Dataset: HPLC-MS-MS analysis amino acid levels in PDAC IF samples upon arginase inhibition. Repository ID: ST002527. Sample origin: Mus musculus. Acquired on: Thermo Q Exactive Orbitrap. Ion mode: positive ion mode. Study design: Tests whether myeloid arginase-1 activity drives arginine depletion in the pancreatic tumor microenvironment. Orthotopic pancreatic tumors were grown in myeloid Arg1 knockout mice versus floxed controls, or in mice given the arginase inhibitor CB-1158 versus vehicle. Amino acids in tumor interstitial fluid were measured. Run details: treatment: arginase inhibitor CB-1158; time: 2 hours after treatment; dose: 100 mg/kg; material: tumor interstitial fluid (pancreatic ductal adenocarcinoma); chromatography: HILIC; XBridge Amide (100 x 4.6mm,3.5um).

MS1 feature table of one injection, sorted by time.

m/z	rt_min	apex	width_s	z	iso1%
272.0861	6.75	5.4e4	6	-	-
119.0351	6.75	5.1e4	9	-	-
308.9457	6.75	4.9e4	7	-	-
148.0423	6.75	4.6e4	14	-	-
123.0844	6.75	4.3e4	49	-	-
82.0262	6.75	4.2e4	33	-	-
352.8873	6.75	3.2e4	12	-	-
142.0347	6.75	3.1e4	13	-	-
139.0863	6.75	2.9e4	40	-	-
154.0720	6.78	6.9e5	10	1	6
240.0652	6.78	2.3e5	20	-	-
178.0720	6.78	1.9e5	8	-	-
173.1165	6.78	1.7e5	7	-	-
106.0456	6.78	8.8e4	37	-	-
221.1619	6.78	8.7e4	8	-	-
116.8907	6.78	7.2e4	36	-	-
141.0049	6.78	6.1e4	19	-	-
109.0759	6.78	5.4e4	96	-	-
156.1382	6.78	4.8e4	20	-	-
143.9945	6.78	3.9e4	19	-	-
219.0172	6.78	3.2e4	11	-	-
256.9640	6.78	2.8e4	16	-	-
124.0868	6.80	8.1e5	9	1	5
101.0709	6.80	4.8e5	29	-	-
345.2487	6.80	4.2e5	4	-	-
114.8926	6.80	4.0e5	34	-	-
121.0395	6.80	3.8e5	11	-	-
80.9478	6.80	3.1e5	19	-	-
155.0869	6.80	2.9e5	6	-	-
206.0771	6.80	2.8e5	20	-	-
129.1021	6.80	2.7e5	41	-	-
115.0630	6.80	2.6e5	8	-	-
98.9186	6.80	2.5e5	17	-	-
274.1643	6.80	2.5e5	6	-	-
213.9341	6.80	2.0e5	7	-	-
197.9601	6.80	1.8e5	7	-	-
111.0916	6.80	1.8e5	45	-	-
260.0438	6.80	1.8e5	20	-	-
446.2586	6.80	1.6e5	6	-	-
86.0712	6.80	1.3e5	8	-	-
196.0956	6.80	1.2e5	6	-	-
146.1172	6.80	1.2e5	18	-	-
238.9869	6.80	1.1e5	8	-	-
224.0876	6.80	1.0e5	19	-	-
286.2484	6.80	9.9e4	29	-	-
82.9448	6.80	9.8e4	19	-	-
181.0215	6.80	7.8e4	6	-	-
170.8540	6.80	7.7e4	7	-	-
323.0393	6.80	7.4e4	19	-	-
217.1042	6.80	7.1e4	36	-	-
215.9314	6.80	7.0e4	7	-	-
261.1305	6.80	6.9e4	34	-	-
60.0576	6.80	6.9e4	13	-	-
172.8514	6.80	5.9e4	23	-	-
191.8867	6.80	5.6e4	6	-	-
188.1280	6.80	5.3e4	23	-	-
254.9606	6.80	4.9e4	17	-	-
98.0963	6.80	4.5e4	6	-	-
178.1226	6.80	4.4e4	7	-	-
418.2425	6.80	3.3e4	20	-	-
210.1332	6.82	6.0e5	7	1	7
166.0721	6.82	5.3e5	7	-	-
126.0661	6.82	2.0e5	7	-	-
242.1131	6.82	1.2e5	7	-	-
214.9424	6.82	1.2e5	6	-	-
230.9162	6.82	1.1e5	6	-	-
402.2323	6.82	1.0e5	6	-	-
137.1072	6.82	7.9e4	6	-	-
298.1140	6.82	7.8e4	10	-	-
182.0479	6.82	7.8e4	12	-	-
232.9131	6.82	7.6e4	6	-	-
216.9396	6.82	5.4e4	6	-	-
263.1386	6.82	5.0e4	9	-	-
168.0652	6.82	4.2e4	27	-	-
193.1623	6.82	3.8e4	7	-	-
207.1237	6.82	3.4e4	7	-	-
100.1119	6.85	6.8e5	9	-	-
198.0102	6.85	4.5e5	14	1	6
240.1015	6.85	3.4e5	11	-	-
156.9837	6.85	2.1e5	12	-	-
209.9869	6.85	2.1e5	15	-	-
211.9839	6.85	1.4e5	12	-	-
168.9604	6.85	1.2e5	11	-	-
170.9574	6.85	7.0e4	12	-	-
158.9807	6.85	6.4e4	11	-	-
196.0064	6.85	3.3e4	18	-	-
218.0819	6.87	4.8e4	6	-	-
181.0524	6.87	4.8e4	8	-	-
143.0812	6.87	4.6e4	27	-	-
191.1323	6.87	3.6e4	8	-	-
140.0704	6.90	2.7e4	15	-	-
116.1068	6.92	3.3e5	9	1	7
244.1539	6.92	1.9e5	11	1	11
358.2063	6.92	5.2e4	9	-	-
259.1034	6.95	7.0e4	9	-	-
155.1177	6.95	3.2e4	14	-	-
112.0504	6.98	4.0e5	9	-	-
228.0976	6.98	1.6e5	9	-	-
411.1169	6.98	5.4e4	9	-	-
216.0978	6.98	3.5e4	14	-	-
